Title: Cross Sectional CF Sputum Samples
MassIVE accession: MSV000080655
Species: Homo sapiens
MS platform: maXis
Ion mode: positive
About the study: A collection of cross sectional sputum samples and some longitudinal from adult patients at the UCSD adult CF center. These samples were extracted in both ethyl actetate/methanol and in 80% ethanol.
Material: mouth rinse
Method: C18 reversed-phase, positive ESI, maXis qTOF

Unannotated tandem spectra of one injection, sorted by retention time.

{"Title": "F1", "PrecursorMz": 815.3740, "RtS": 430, "peakList": [[419.183, 100], [561.800, 33], [184.076, 28], [420.189, 25], [183.927, 16], [167.914, 15], [339.301, 15], [90.972, 14], [335.923, 14], [513.902, 14], [86.098, 14], [319.685, 14], [375.179, 14], [335.974, 14]]}

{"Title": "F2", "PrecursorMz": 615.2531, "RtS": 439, "peakList": [[337.103, 100], [338.107, 30], [339.106, 12], [301.143, 11], [176.068, 11], [133.085, 9], [135.006, 9], [267.988, 9], [613.247, 8], [313.238, 8], [289.247, 8], [465.154, 8], [192.962, 7], [260.950, 7]]}

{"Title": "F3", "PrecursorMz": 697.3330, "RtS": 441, "peakList": [[419.183, 100], [420.186, 39], [301.142, 20], [694.474, 17], [693.474, 15], [421.186, 10], [694.522, 9], [626.193, 8], [420.244, 8], [694.362, 8], [421.969, 8], [467.227, 7], [188.099, 7], [395.286, 7]]}

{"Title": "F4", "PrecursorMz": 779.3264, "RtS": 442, "peakList": [[501.178, 100], [502.181, 43], [133.085, 13], [503.187, 9], [462.239, 8], [134.999, 8], [603.036, 7], [184.075, 7], [399.102, 7], [498.912, 7], [177.109, 7], [441.296, 6], [301.143, 6], [198.857, 6]]}

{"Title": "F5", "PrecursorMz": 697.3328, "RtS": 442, "peakList": [[301.140, 100], [419.179, 32], [302.146, 17], [420.184, 9], [300.280, 8], [301.188, 8], [135.080, 7], [537.174, 7], [695.576, 7], [158.130, 7], [298.014, 6], [200.197, 6], [223.110, 6], [313.048, 6]]}

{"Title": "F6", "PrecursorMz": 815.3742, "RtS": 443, "peakList": [[419.181, 100], [420.186, 32], [184.075, 28], [419.096, 13], [501.173, 12], [437.191, 11], [207.084, 10], [337.102, 10], [345.019, 10], [409.852, 10], [579.976, 10], [387.860, 9], [135.004, 9], [200.856, 9]]}

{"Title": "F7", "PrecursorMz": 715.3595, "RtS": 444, "peakList": [[319.166, 100], [320.168, 38], [419.186, 36], [321.201, 16], [420.186, 15], [98.046, 11], [304.022, 11], [340.067, 11], [317.212, 10], [335.136, 10], [301.249, 10], [319.117, 9], [336.911, 9], [435.159, 9]]}

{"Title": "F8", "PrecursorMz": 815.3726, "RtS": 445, "peakList": [[419.179, 100], [420.180, 17], [184.074, 11], [301.142, 10], [279.994, 9], [138.884, 9], [402.947, 9], [419.930, 9], [299.678, 8], [308.283, 8], [226.957, 8], [421.185, 8], [366.128, 8], [608.580, 8]]}

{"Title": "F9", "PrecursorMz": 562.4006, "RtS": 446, "peakList": [[562.399, 100], [419.178, 23], [257.070, 20], [435.034, 19], [292.284, 19], [119.088, 17], [148.086, 17], [361.170, 16], [405.157, 16], [338.101, 16], [498.690, 16], [228.097, 15], [133.096, 15], [140.140, 14]]}

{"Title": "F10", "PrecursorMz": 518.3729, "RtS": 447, "peakList": [[518.371, 100], [516.442, 13], [139.112, 12], [238.115, 12], [249.188, 11], [213.091, 11], [121.092, 10], [357.913, 10], [341.193, 10], [140.904, 10], [441.292, 10], [329.083, 9], [310.321, 9], [162.044, 9]]}

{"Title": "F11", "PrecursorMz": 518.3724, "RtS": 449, "peakList": [[518.372, 100], [374.240, 27], [468.474, 27], [131.070, 25], [204.142, 23], [341.208, 22], [119.092, 22], [135.011, 22], [337.071, 21], [179.093, 20], [275.149, 20], [319.170, 20], [325.013, 20], [342.307, 20]]}

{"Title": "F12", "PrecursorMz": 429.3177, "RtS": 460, "peakList": [[429.316, 100], [162.951, 14], [109.104, 14], [165.056, 14], [196.869, 12], [135.115, 12], [327.214, 11], [249.111, 11], [369.261, 11], [158.018, 11], [366.292, 11], [326.125, 10], [236.908, 10], [153.060, 9]]}

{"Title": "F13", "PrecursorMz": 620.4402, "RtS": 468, "peakList": [[620.440, 100], [221.140, 11], [284.258, 10], [199.941, 10], [229.983, 9], [321.234, 9], [607.492, 9], [376.243, 9], [135.002, 9], [307.181, 9], [179.124, 8], [291.992, 8], [475.990, 8], [258.954, 8]]}

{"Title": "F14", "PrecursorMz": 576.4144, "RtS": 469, "peakList": [[576.416, 100], [135.002, 8], [537.169, 6], [307.187, 5], [133.092, 5], [184.073, 5], [326.161, 5], [333.341, 5], [336.349, 5], [508.168, 5], [347.145, 5], [119.088, 5], [192.962, 5], [156.138, 5]]}

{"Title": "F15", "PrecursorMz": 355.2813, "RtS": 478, "peakList": [[355.280, 100], [91.054, 14], [133.061, 13], [80.950, 13], [154.124, 12], [255.126, 12], [235.106, 10], [239.125, 9], [296.144, 9], [158.962, 8], [278.141, 8], [165.095, 7], [124.083, 6], [240.782, 6]]}

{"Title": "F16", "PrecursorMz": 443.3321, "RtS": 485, "peakList": [[443.332, 100], [261.127, 14], [196.880, 11], [231.070, 11], [299.826, 9], [293.144, 8], [280.244, 8], [392.852, 8], [193.034, 8], [189.170, 8], [83.042, 7], [358.978, 7], [342.112, 7], [297.123, 6]]}

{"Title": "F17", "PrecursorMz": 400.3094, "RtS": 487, "peakList": [[107.095, 100], [175.083, 77], [137.096, 71], [164.931, 63], [229.191, 63], [81.077, 60], [199.073, 60], [134.919, 59], [384.185, 59], [175.009, 52], [398.296, 52], [152.041, 51], [298.148, 46], [301.149, 46]]}

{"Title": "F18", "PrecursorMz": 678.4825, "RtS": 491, "peakList": [[678.483, 100], [184.075, 74], [351.120, 27], [186.077, 25], [427.303, 25], [298.004, 24], [161.064, 22], [319.976, 22], [675.551, 21], [581.035, 20], [612.284, 20], [167.011, 19], [313.119, 19], [315.194, 19]]}

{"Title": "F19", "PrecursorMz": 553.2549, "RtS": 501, "peakList": [[553.256, 100], [467.383, 10], [380.124, 9], [184.070, 9], [177.141, 9], [319.014, 8], [119.085, 8], [144.072, 8], [352.985, 8], [195.125, 8], [550.642, 8], [535.743, 8], [111.082, 8], [278.122, 8]]}

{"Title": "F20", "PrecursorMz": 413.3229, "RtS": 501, "peakList": [[413.325, 100], [217.100, 15], [80.950, 11], [107.089, 10], [107.060, 9], [247.163, 8], [384.138, 7], [340.328, 7], [352.280, 7], [271.167, 7], [304.893, 6], [408.976, 6], [307.736, 5], [287.276, 5]]}

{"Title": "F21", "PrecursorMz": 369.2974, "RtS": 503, "peakList": [[369.296, 100], [107.089, 10], [305.171, 9], [269.275, 9], [199.222, 8], [76.032, 8], [134.073, 7], [264.834, 7], [354.148, 7], [168.076, 6], [335.315, 6], [111.056, 6], [172.092, 5], [256.856, 5]]}

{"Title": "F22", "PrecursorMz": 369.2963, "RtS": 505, "peakList": [[369.295, 100], [104.011, 9], [70.040, 8], [148.171, 7], [189.112, 7], [245.048, 7], [107.087, 7], [125.061, 7], [272.153, 7], [367.145, 7], [193.163, 7], [97.021, 7], [151.150, 6], [282.127, 6]]}

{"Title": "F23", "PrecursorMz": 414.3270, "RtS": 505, "peakList": [[414.324, 100], [91.057, 21], [301.014, 19], [231.130, 18], [119.086, 15], [217.104, 14], [301.132, 12], [130.075, 12], [153.986, 11], [359.212, 10], [282.271, 10], [398.653, 9], [152.007, 9], [165.095, 9]]}

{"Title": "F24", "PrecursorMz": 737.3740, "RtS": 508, "peakList": [[679.418, 100], [680.419, 24], [681.424, 15], [338.994, 9], [256.818, 8], [184.079, 8], [217.933, 8], [674.993, 8], [597.110, 7], [216.927, 7], [643.559, 7], [308.884, 7], [318.864, 7], [684.082, 7]]}

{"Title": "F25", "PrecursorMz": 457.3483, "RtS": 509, "peakList": [[457.349, 100], [281.096, 11], [166.062, 7], [139.079, 6], [388.072, 6], [105.950, 6], [313.080, 6], [320.994, 6], [218.952, 5], [93.070, 5], [329.220, 5], [315.085, 5], [358.926, 5], [338.987, 5]]}

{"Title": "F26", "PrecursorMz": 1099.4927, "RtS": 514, "peakList": [[569.231, 100], [691.310, 65], [570.231, 57], [571.231, 30], [692.315, 18], [587.575, 9], [572.244, 9], [573.213, 8], [571.329, 8], [749.016, 8], [571.277, 8], [582.876, 8], [538.235, 8], [554.251, 8]]}

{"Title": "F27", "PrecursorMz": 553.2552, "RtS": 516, "peakList": [[553.255, 100], [119.084, 13], [419.176, 9], [551.622, 7], [188.116, 5], [219.986, 5], [265.129, 5], [286.851, 5], [149.133, 5], [328.196, 4], [462.487, 4], [140.067, 4], [439.957, 4], [464.160, 4]]}

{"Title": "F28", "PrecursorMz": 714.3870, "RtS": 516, "peakList": [[669.333, 100], [659.288, 51], [369.180, 35], [660.280, 34], [613.274, 22], [637.313, 19], [671.328, 18], [678.302, 17], [83.049, 17], [139.032, 16], [401.207, 15], [669.411, 15], [200.039, 14], [105.040, 14]]}

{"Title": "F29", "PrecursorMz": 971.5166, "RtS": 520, "peakList": [[335.218, 100], [659.285, 39], [337.106, 33], [660.286, 30], [638.308, 15], [637.304, 13], [336.221, 12], [691.298, 8], [678.299, 8], [290.919, 7], [560.787, 7], [581.277, 7], [349.126, 7], [718.262, 7]]}

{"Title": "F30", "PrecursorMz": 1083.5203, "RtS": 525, "peakList": [[553.257, 100], [554.260, 54], [555.270, 21], [531.268, 15], [691.306, 15], [532.276, 13], [553.320, 10], [540.885, 7], [692.316, 7], [179.929, 6], [162.999, 6], [135.006, 6], [104.060, 6], [1079.731, 6]]}
